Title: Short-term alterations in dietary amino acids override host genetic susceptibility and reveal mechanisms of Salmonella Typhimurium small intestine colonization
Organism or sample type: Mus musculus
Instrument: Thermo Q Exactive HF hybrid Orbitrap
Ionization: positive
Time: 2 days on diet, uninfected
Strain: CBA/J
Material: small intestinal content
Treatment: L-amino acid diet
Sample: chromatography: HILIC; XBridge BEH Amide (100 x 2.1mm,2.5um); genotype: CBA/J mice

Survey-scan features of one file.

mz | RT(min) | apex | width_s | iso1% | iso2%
518.295 | 3.14 | 2.7e6 | 20 | - | -
1049.620 | 3.14 | 2.2e6 | 16 | - | -
1034.593 | 3.14 | 2.1e6 | 16 | - | -
482.273 | 3.14 | 2.0e6 | 37 | - | -
133.329 | 3.14 | 2.0e6 | 20 | - | -
74.096 | 3.14 | 1.6e6 | 2 | - | -
782.959 | 3.14 | 1.1e6 | 13 | - | -
533.295 | 3.14 | 8.7e5 | 9 | - | -
774.446 | 3.14 | 7.4e5 | 5 | 59 | -
158.154 | 3.14 | 6.0e5 | 9 | - | -
533.363 | 3.14 | 5.7e5 | 15 | - | -
534.351 | 3.14 | 5.7e5 | 2 | - | -
91.055 | 3.14 | 5.3e5 | 16 | - | -
1040.605 | 3.15 | 1.2e6 | 15 | 49 | -
483.277 | 3.16 | 6.6e5 | 19 | - | -
530.220 | 3.16 | 6.0e5 | 19 | - | -
438.239 | 3.17 | 1.8e6 | 19 | - | -
114.730 | 3.17 | 5.3e5 | 17 | - | -
652.337 | 3.17 | 3.7e6 | 7 | - | -
1040.103 | 3.17 | 1.2e6 | 12 | 69 | -
133.331 | 3.17 | 1.1e6 | 19 | - | -
114.619 | 3.17 | 9.6e5 | 17 | - | -
92.037 | 3.17 | 8.2e5 | 22 | - | -
1035.594 | 3.17 | 6.4e5 | 15 | - | -
559.341 | 3.18 | 9.1e5 | 19 | 18 | -
653.341 | 3.19 | 1.2e6 | 7 | - | -
74.096 | 3.19 | 1.7e6 | 3 | - | -
138.043 | 3.20 | 7.1e5 | 9 | - | -
1029.574 | 3.20 | 2.6e6 | 17 | - | -
74.096 | 3.22 | 1.6e6 | 1 | - | -
118.123 | 3.22 | 1.4e6 | 6 | 9 | -
516.317 | 3.23 | 5.6e5 | 2 | - | -
760.477 | 3.23 | 5.8e5 | 10 | - | -
118.123 | 3.26 | 1.4e6 | 4 | - | -
92.037 | 3.26 | 8.7e5 | 10 | - | -
515.287 | 3.27 | 2.2e6 | 19 | - | -
279.080 | 3.27 | 1.0e6 | 17 | - | -
362.211 | 3.27 | 8.7e5 | 11 | - | -
407.239 | 3.28 | 5.7e5 | 11 | 23 | -
496.272 | 3.29 | 8.9e5 | 19 | - | -
190.107 | 3.29 | 5.7e5 | 7 | - | -
547.341 | 3.31 | 1.5e6 | 16 | - | -
74.096 | 3.31 | 2.6e6 | 2 | - | -
313.154 | 3.33 | 6.1e5 | 8 | 22 | -
415.291 | 3.34 | 8.7e5 | 18 | - | -
203.103 | 3.36 | 5.8e5 | 5 | - | -
458.202 | 3.37 | 3.5e6 | 8 | - | -
321.111 | 3.37 | 5.9e5 | 6 | 15 | -
136.062 | 3.37 | 9.3e5 | 9 | - | -
269.107 | 3.38 | 1.8e6 | 10 | 7 | -
459.205 | 3.38 | 7.9e5 | 8 | - | -
115.063 | 3.39 | 5.5e5 | 8 | - | -
92.037 | 3.39 | 7.2e5 | 2 | 7 | -
120.102 | 3.40 | 1.4e6 | 2 | 9 | -
629.357 | 3.40 | 7.5e5 | 9 | - | -
376.223 | 3.40 | 6.1e5 | 39 | - | -
192.069 | 3.41 | 5.9e5 | 10 | - | -
767.349 | 3.41 | 5.4e5 | 17 | - | -
92.037 | 3.44 | 8.6e5 | 2 | - | -
366.152 | 3.45 | 1.7e6 | 5 | 16 | -
120.102 | 3.45 | 1.7e6 | 3 | - | -
530.298 | 3.45 | 1.6e6 | 14 | 11 | 8
74.096 | 3.45 | 3.2e6 | 8 | - | -
138.049 | 3.45 | 1.6e6 | 3 | - | -
512.268 | 3.45 | 1.2e6 | 14 | 32 | -
441.307 | 3.46 | 6.8e5 | 13 | 28 | -
120.102 | 3.46 | 1.5e6 | 1 | - | -
505.179 | 3.46 | 7.5e5 | 5 | - | -
318.181 | 3.46 | 6.7e5 | 8 | 23 | -
342.239 | 3.48 | 1.7e6 | 22 | - | -
302.196 | 3.49 | 7.3e5 | 6 | - | -
253.093 | 3.49 | 1.1e6 | 8 | 12 | -
138.049 | 3.50 | 1.7e6 | 3 | - | -
392.148 | 3.51 | 6.6e5 | 4 | 18 | -
74.096 | 3.51 | 2.7e6 | 3 | - | -
768.384 | 3.52 | 1.0e6 | 9 | - | -
769.365 | 3.53 | 2.6e6 | 12 | 47 | 19
533.348 | 3.54 | 1.5e6 | 2 | - | -
659.339 | 3.54 | 5.4e5 | 7 | - | -
330.238 | 3.54 | 1.5e6 | 7 | 20 | -
133.329 | 3.55 | 2.0e6 | 3 | - | -
533.289 | 3.56 | 1.1e6 | 13 | 27 | -
533.287 | 3.57 | 5.3e5 | 4 | - | -
534.318 | 3.58 | 1.1e6 | 2 | - | -
560.335 | 3.59 | 5.4e5 | 12 | 31 | -
126.022 | 3.60 | 1.1e6 | 5 | - | -
533.377 | 3.62 | 8.1e5 | 4 | - | -
533.349 | 3.63 | 3.2e6 | 4 | 17 | -
137.046 | 3.63 | 1.3e6 | 1 | - | -
533.274 | 3.63 | 6.3e5 | 5 | - | -
534.352 | 3.64 | 1.1e6 | 6 | - | -
159.117 | 3.64 | 5.6e5 | 9 | - | -
126.022 | 3.64 | 1.4e6 | 3 | - | -
1035.594 | 3.66 | 9.2e5 | 17 | - | -
1040.604 | 3.66 | 3.0e6 | 16 | - | -
516.321 | 3.66 | 5.8e5 | 4 | - | -
533.349 | 3.67 | 4.2e6 | 4 | - | -
91.054 | 3.67 | 8.8e5 | 15 | - | -
279.170 | 3.67 | 8.2e5 | 13 | - | -
133.331 | 3.68 | 2.6e6 | 2 | - | -
530.220 | 3.68 | 1.3e6 | 20 | - | -
536.458 | 3.68 | 1.3e6 | 20 | - | -
500.284 | 3.68 | 2.2e6 | 19 | - | -
530.206 | 3.70 | 7.4e5 | 19 | - | -
208.064 | 3.70 | 6.5e5 | 18 | - | -
211.148 | 3.70 | 6.3e5 | 14 | - | -
116.511 | 3.70 | 5.6e5 | 16 | - | -
538.280 | 3.70 | 1.4e6 | 79 | - | -
155.085 | 3.70 | 6.7e5 | 17 | - | -
119.085 | 3.70 | 6.0e5 | 18 | - | -
464.263 | 3.72 | 8.5e5 | 16 | - | -
169.101 | 3.72 | 7.8e5 | 16 | - | -
534.353 | 3.73 | 1.2e6 | 7 | - | -
464.273 | 3.73 | 9.0e5 | 17 | - | -
128.062 | 3.73 | 9.3e5 | 17 | - | -
133.581 | 3.73 | 7.7e5 | 19 | - | -
131.085 | 3.73 | 5.6e5 | 16 | - | -
104.107 | 3.74 | 1.3e6 | 1 | - | -
1034.593 | 3.74 | 3.4e6 | 16 | - | -
209.132 | 3.74 | 2.2e6 | 18 | 21 | -
534.304 | 3.74 | 1.4e6 | 19 | - | -
319.242 | 3.74 | 5.7e5 | 17 | - | -
559.340 | 3.75 | 1.0e6 | 20 | - | -
534.309 | 3.75 | 1.7e6 | 6 | - | -
114.619 | 3.76 | 1.6e6 | 18 | - | -
1041.606 | 3.76 | 1.3e6 | 15 | - | -
133.580 | 3.76 | 1.3e6 | 19 | - | -
533.363 | 3.76 | 1.2e6 | 10 | - | -
337.252 | 3.76 | 1.2e6 | 19 | - | -
199.148 | 3.76 | 9.0e5 | 16 | - | -
1042.106 | 3.76 | 7.6e5 | 11 | - | -
171.117 | 3.76 | 7.0e5 | 16 | - | -
130.097 | 3.76 | 5.6e5 | 6 | - | -
533.550 | 3.76 | 5.5e5 | 16 | - | -
227.143 | 3.77 | 1.1e6 | 17 | 22 | -
105.070 | 3.77 | 8.0e5 | 15 | - | -
185.132 | 3.77 | 7.3e5 | 12 | - | -
516.276 | 3.77 | 6.9e5 | 6 | - | -
536.334 | 3.77 | 4.0e6 | 19 | - | -
533.294 | 3.77 | 2.0e6 | 16 | - | -
126.022 | 3.77 | 1.4e6 | 12 | - | -
157.101 | 3.77 | 1.2e6 | 17 | - | -
145.101 | 3.77 | 7.0e5 | 17 | - | -
183.117 | 3.78 | 9.5e5 | 18 | - | -
129.070 | 3.78 | 6.2e5 | 16 | - | -
263.142 | 3.78 | 6.2e5 | 5 | - | -
129.072 | 3.78 | 5.6e5 | 23 | - | -
114.730 | 3.78 | 9.9e5 | 17 | - | -
143.086 | 3.78 | 8.6e5 | 17 | - | -
159.117 | 3.78 | 8.0e5 | 9 | - | -
501.288 | 3.78 | 6.8e5 | 15 | - | -
1041.105 | 3.79 | 2.3e6 | 15 | - | -
533.288 | 3.79 | 1.2e6 | 7 | - | -
1049.118 | 3.80 | 2.2e6 | 15 | - | -
1040.103 | 3.80 | 2.9e6 | 15 | - | -
519.298 | 3.80 | 1.2e6 | 29 | - | -
133.331 | 3.80 | 2.2e6 | 2 | - | -
537.327 | 3.80 | 1.6e6 | 18 | - | -
1032.091 | 3.80 | 1.4e6 | 9 | - | -
533.271 | 3.80 | 8.0e5 | 4 | - | -
142.078 | 3.80 | 6.3e5 | 19 | - | -
500.294 | 3.81 | 2.3e6 | 19 | - | -
515.316 | 3.81 | 9.0e5 | 19 | - | -
533.376 | 3.82 | 1.0e6 | 3 | - | -
1033.093 | 3.82 | 7.6e5 | 4 | - | -
274.140 | 3.83 | 5.3e5 | 5 | - | -
533.412 | 3.84 | 5.4e5 | 2 | - | -
91.054 | 3.84 | 6.5e5 | 3 | - | -
516.277 | 3.84 | 5.8e5 | 12 | - | -
141.070 | 3.85 | 6.8e5 | 17 | - | -
825.507 | 3.86 | 6.5e5 | 4 | - | -
104.376 | 3.90 | 1.9e6 | 5 | - | -
531.310 | 3.91 | 2.3e6 | 14 | 30 | -
103.838 | 3.91 | 2.0e6 | 8 | - | -
316.223 | 3.91 | 1.9e6 | 6 | - | -
533.349 | 3.91 | 1.7e6 | 3 | - | -
207.207 | 3.91 | 1.6e6 | 4 | - | -
103.837 | 3.91 | 1.1e6 | 7 | - | -
106.114 | 3.92 | 1.7e6 | 7 | - | -
444.186 | 3.94 | 7.9e5 | 5 | - | -
265.154 | 3.94 | 6.9e5 | 4 | - | -
126.066 | 3.95 | 1.5e6 | 5 | - | -
188.092 | 3.95 | 7.5e5 | 7 | - | -
74.096 | 3.95 | 1.2e6 | 5 | - | -
104.111 | 3.96 | 2.3e6 | 2 | - | -
512.344 | 3.96 | 1.5e6 | 7 | - | -
218.139 | 3.97 | 1.7e6 | 6 | - | -
533.349 | 3.97 | 1.4e6 | 5 | - | -
782.457 | 3.97 | 6.2e5 | 8 | 102 | -
516.317 | 3.98 | 5.7e5 | 3 | - | -
561.356 | 4.01 | 1.4e6 | 8 | - | -
570.397 | 4.01 | 8.7e5 | 6 | 34 | -
374.276 | 4.01 | 5.9e5 | 9 | 28 | -
120.102 | 4.02 | 1.5e6 | 6 | - | -
76.076 | 4.02 | 1.1e6 | 2 | - | -
556.381 | 4.03 | 7.9e5 | 7 | - | -
74.096 | 4.05 | 1.7e6 | 6 | - | -
120.102 | 4.06 | 1.9e6 | 4 | - | -
76.076 | 4.07 | 3.0e6 | 2 | 4 | -
289.223 | 4.08 | 5.3e5 | 9 | - | -
76.076 | 4.09 | 2.9e6 | 2 | - | -
92.037 | 4.09 | 9.0e5 | 18 | - | -
293.113 | 4.12 | 6.1e5 | 6 | - | -
386.276 | 4.12 | 5.7e5 | 9 | - | -
120.102 | 4.13 | 3.1e6 | 3 | - | -
112.050 | 4.14 | 9.3e5 | 1 | - | -
519.309 | 4.15 | 1.2e6 | 14 | - | -
360.260 | 4.16 | 1.0e6 | 6 | - | -
74.096 | 4.17 | 3.0e6 | 2 | - | -
228.098 | 4.17 | 2.2e6 | 1 | - | -
682.398 | 4.17 | 6.3e5 | 11 | 38 | -
102.128 | 4.17 | 5.8e5 | 4 | - | -
403.230 | 4.17 | 5.7e5 | 4 | 16 | -
231.170 | 4.18 | 2.8e6 | 13 | 13 | -
345.177 | 4.18 | 6.2e5 | 6 | 17 | -
496.272 | 4.19 | 7.0e5 | 12 | - | -
302.207 | 4.20 | 2.1e6 | 9 | - | -
231.170 | 4.20 | 3.0e6 | 5 | - | -
286.151 | 4.21 | 3.0e6 | 6 | 12 | -
74.096 | 4.23 | 3.8e6 | 4 | - | -
102.091 | 4.23 | 6.4e5 | 8 | - | -
387.260 | 4.23 | 5.6e5 | 8 | - | -
90.092 | 4.23 | 7.5e5 | 1 | - | -
304.175 | 4.25 | 2.9e6 | 5 | 16 | -
434.326 | 4.25 | 8.5e5 | 10 | - | -
477.170 | 4.25 | 8.5e5 | 6 | 25 | -
102.128 | 4.25 | 6.5e5 | 6 | - | -
250.080 | 4.25 | 2.2e6 | 8 | - | -
113.047 | 4.26 | 6.3e5 | 10 | - | -
549.320 | 4.27 | 9.8e5 | 12 | - | -
494.812 | 4.29 | 6.2e5 | 1 | - | -
141.034 | 4.30 | 6.9e5 | 2 | - | -
90.092 | 4.30 | 3.8e6 | 3 | - | -
113.054 | 4.30 | 2.1e6 | 3 | - | -
155.129 | 4.30 | 9.7e5 | 4 | 11 | -
173.129 | 4.30 | 5.3e5 | 17 | 14 | -
457.194 | 4.31 | 2.7e6 | 8 | - | -
84.081 | 4.31 | 1.1e6 | 2 | - | -
540.329 | 4.31 | 8.6e5 | 6 | - | -
229.101 | 4.31 | 8.1e5 | 11 | 16 | -
419.232 | 4.31 | 6.5e5 | 8 | 26 | -
113.795 | 4.31 | 6.2e5 | 9 | - | -
90.092 | 4.31 | 4.2e6 | 1 | 5 | -
127.123 | 4.31 | 2.6e6 | 2 | - | -
90.092 | 4.33 | 3.7e6 | 3 | - | -
92.037 | 4.33 | 6.8e5 | 13 | 7 | -
507.273 | 4.33 | 5.6e5 | 7 | 25 | -
316.223 | 4.33 | 1.9e6 | 7 | 17 | -
295.165 | 4.33 | 1.7e6 | 7 | 16 | -
265.155 | 4.34 | 7.7e5 | 6 | 16 | -
74.096 | 4.35 | 3.8e6 | 4 | - | -
529.320 | 4.35 | 1.1e6 | 11 | - | -
500.167 | 4.36 | 2.0e6 | 6 | 23 | -
113.054 | 4.38 | 9.3e5 | 2 | - | -
336.192 | 4.38 | 6.9e5 | 8 | - | -
150.039 | 4.38 | 6.1e5 | 24 | - | -
328.223 | 4.39 | 2.5e6 | 23 | - | -
314.207 | 4.39 | 1.9e6 | 5 | 16 | -
84.081 | 4.40 | 3.5e6 | 5 | 7 | -
313.125 | 4.40 | 1.8e6 | 5 | 13 | -
273.076 | 4.40 | 1.8e6 | 8 | 13 | -
541.157 | 4.40 | 1.5e6 | 6 | 22 | -
794.394 | 4.40 | 1.1e6 | 7 | - | -
548.296 | 4.40 | 1.0e6 | 11 | 28 | -
287.146 | 4.40 | 7.8e5 | 5 | 14 | -
314.146 | 4.40 | 6.3e5 | 8 | - | -
399.260 | 4.40 | 5.7e5 | 14 | 24 | -
263.142 | 4.41 | 8.2e5 | 5 | 11 | -
328.136 | 4.42 | 3.6e6 | 4 | 14 | -
332.124 | 4.42 | 5.7e5 | 4 | 14 | -
559.151 | 4.43 | 1.1e6 | 6 | 20 | 5
514.335 | 4.43 | 1.1e6 | 8 | - | -
524.298 | 4.43 | 8.1e5 | 6 | - | -
291.070 | 4.44 | 2.6e6 | 7 | - | -
512.298 | 4.44 | 1.2e6 | 6 | - | -
302.207 | 4.45 | 2.9e6 | 5 | - | -
497.235 | 4.45 | 1.6e6 | 4 | 23 | 5
134.118 | 4.45 | 5.8e5 | 7 | - | -
559.345 | 4.46 | 7.6e5 | 8 | - | -
572.252 | 4.49 | 1.2e6 | 8 | 32 | 6
498.282 | 4.50 | 1.8e6 | 6 | - | -
141.034 | 4.51 | 9.4e5 | 3 | - | -
290.086 | 4.51 | 1.4e6 | 4 | 10 | -
327.152 | 4.51 | 9.1e5 | 3 | 13 | -
496.251 | 4.52 | 2.6e6 | 3 | 23 | 4
112.050 | 4.52 | 1.3e6 | 4 | - | -
403.164 | 4.52 | 6.1e5 | 4 | - | -
102.091 | 4.53 | 3.4e6 | 5 | - | -
135.030 | 4.53 | 1.4e6 | 2 | - | -
74.096 | 4.53 | 3.8e6 | 9 | - | -
329.149 | 4.53 | 6.9e5 | 6 | 18 | -
535.201 | 4.54 | 2.5e6 | 5 | 21 | 4
564.339 | 4.54 | 1.9e6 | 8 | - | -
312.141 | 4.54 | 1.8e6 | 4 | 12 | -
302.150 | 4.54 | 8.8e5 | 5 | - | -
568.291 | 4.54 | 7.6e5 | 7 | - | -
121.105 | 4.54 | 2.1e6 | 8 | 9 | -
138.055 | 4.54 | 5.5e5 | 6 | - | -
135.030 | 4.55 | 1.6e6 | 1 | - | -
112.050 | 4.55 | 1.5e6 | 3 | - | -
269.101 | 4.56 | 8.3e5 | 6 | - | -
528.299 | 4.56 | 6.4e5 | 7 | 34 | -
246.134 | 4.56 | 5.7e5 | 13 | - | -
135.030 | 4.56 | 1.7e6 | 4 | - | -
712.423 | 4.56 | 6.9e5 | 6 | 41 | 12
153.054 | 4.57 | 1.9e6 | 2 | 6 | -
541.196 | 4.58 | 9.2e5 | 6 | 24 | 5
190.071 | 4.58 | 8.7e5 | 2 | - | -
153.054 | 4.58 | 1.7e6 | 3 | - | -
717.061 | 4.58 | 6.5e5 | 8 | 8 | -
709.072 | 4.58 | 5.9e5 | 8 | - | -
335.160 | 4.59 | 6.4e5 | 10 | 20 | -
92.037 | 4.59 | 7.4e5 | 21 | - | -
713.066 | 4.60 | 1.5e6 | 8 | - | -
711.069 | 4.60 | 1.2e6 | 8 | 19 | -
137.046 | 4.60 | 9.6e5 | 2 | - | -
362.217 | 4.60 | 1.3e6 | 8 | 20 | -
532.294 | 4.60 | 1.2e6 | 9 | 29 | -
130.050 | 4.61 | 1.3e6 | 1 | - | -
715.063 | 4.62 | 1.2e6 | 7 | - | -
153.060 | 4.63 | 3.2e6 | 2 | - | -
549.320 | 4.63 | 1.4e6 | 9 | - | -
494.811 | 4.63 | 7.5e5 | 1 | - | -
130.050 | 4.64 | 2.4e6 | 2 | - | -
190.071 | 4.64 | 3.8e6 | 2 | 8 | -
164.038 | 4.64 | 1.5e6 | 7 | 5 | 5
597.287 | 4.65 | 1.5e6 | 8 | 29 | 8
172.060 | 4.65 | 6.1e5 | 5 | - | -
387.260 | 4.66 | 9.8e5 | 6 | 20 | -
137.046 | 4.66 | 8.1e5 | 4 | - | -
74.096 | 4.67 | 3.7e6 | 5 | - | -
137.071 | 4.67 | 3.1e6 | 1 | - | -
204.123 | 4.67 | 1.6e6 | 3 | - | -
112.050 | 4.67 | 5.6e5 | 7 | - | -
560.246 | 4.67 | 5.5e5 | 4 | 31 | -
391.207 | 4.68 | 8.4e5 | 6 | 17 | -
111.055 | 4.68 | 6.8e5 | 24 | - | -
397.169 | 4.68 | 6.4e5 | 3 | 18 | -
420.245 | 4.68 | 9.4e5 | 4 | - | -
360.201 | 4.69 | 5.7e5 | 6 | 17 | -
326.207 | 4.72 | 1.1e6 | 15 | - | -
263.139 | 4.76 | 2.9e6 | 6 | 15 | -
74.096 | 4.79 | 3.8e6 | 4 | - | -
167.090 | 4.80 | 9.6e5 | 1 | - | -
74.096 | 4.81 | 3.4e6 | 1 | - | -
146.060 | 4.82 | 2.0e6 | 2 | - | -
103.054 | 4.82 | 1.4e6 | 1 | - | -
494.811 | 4.82 | 5.9e5 | 2 | - | -
159.092 | 4.82 | 3.1e6 | 2 | - | -
118.065 | 4.82 | 1.8e6 | 2 | - | -
332.218 | 4.83 | 3.2e6 | 6 | 17 | -
354.200 | 4.83 | 7.4e5 | 6 | 20 | -
506.297 | 4.83 | 8.9e5 | 8 | - | -
205.091 | 4.83 | 6.7e5 | 5 | - | -
174.136 | 4.83 | 1.0e6 | 1 | - | -
536.308 | 4.83 | 5.8e5 | 4 | - | -
550.323 | 4.84 | 2.5e6 | 5 | 32 | 5
157.076 | 4.84 | 2.2e6 | 7 | - | -
104.107 | 4.84 | 2.1e6 | 11 | - | -
174.136 | 4.85 | 3.1e6 | 1 | - | -
510.328 | 4.85 | 1.5e6 | 7 | 32 | -
295.165 | 4.85 | 1.7e6 | 10 | - | -
143.073 | 4.85 | 7.0e5 | 6 | - | -
218.092 | 4.86 | 7.3e5 | 6 | - | -
130.065 | 4.86 | 1.1e6 | 7 | - | -
91.054 | 4.86 | 1.7e6 | 2 | - | -
170.060 | 4.86 | 1.0e6 | 6 | - | -
192.093 | 4.87 | 6.8e5 | 6 | - | -
632.340 | 4.87 | 5.7e5 | 6 | 38 | -
147.063 | 4.87 | 5.6e5 | 6 | - | -
142.065 | 4.87 | 5.3e5 | 4 | - | -
288.192 | 4.87 | 3.2e6 | 7 | - | -
492.281 | 4.87 | 2.0e6 | 6 | 27 | -
221.092 | 4.87 | 9.1e5 | 7 | 19 | -
166.080 | 4.87 | 6.3e5 | 4 | - | -
302.207 | 4.88 | 4.0e6 | 8 | - | -
149.060 | 4.88 | 3.2e6 | 2 | - | -
412.205 | 4.88 | 2.2e6 | 6 | 25 | -
431.169 | 4.88 | 1.9e6 | 6 | 25 | -
310.173 | 4.88 | 1.5e6 | 6 | - | -
206.095 | 4.88 | 1.1e6 | 6 | - | -
243.053 | 4.88 | 8.6e5 | 7 | - | -
77.039 | 4.88 | 6.7e5 | 2 | - | -
307.144 | 4.88 | 5.4e5 | 6 | - | -
144.081 | 4.88 | 3.1e6 | 6 | 14 | -
132.081 | 4.88 | 2.0e6 | 6 | - | -
563.318 | 4.88 | 9.8e5 | 6 | 35 | -
119.073 | 4.88 | 5.3e5 | 4 | - | -
107.049 | 4.90 | 2.8e6 | 7 | - | -
173.130 | 4.90 | 1.1e6 | 3 | - | -
453.270 | 4.90 | 9.0e5 | 4 | 21 | -
289.195 | 4.90 | 6.7e5 | 4 | - | -
119.068 | 4.90 | 6.0e5 | 7 | - | -
373.244 | 4.90 | 3.8e6 | 8 | 20 | -
166.630 | 4.90 | 1.0e6 | 7 | - | -
399.260 | 4.90 | 7.1e5 | 11 | - | -
303.211 | 4.90 | 6.9e5 | 7 | - | -
249.061 | 4.90 | 1.3e6 | 3 | - | -
314.207 | 4.90 | 1.3e6 | 8 | - | -
421.244 | 4.90 | 7.6e5 | 6 | 25 | -
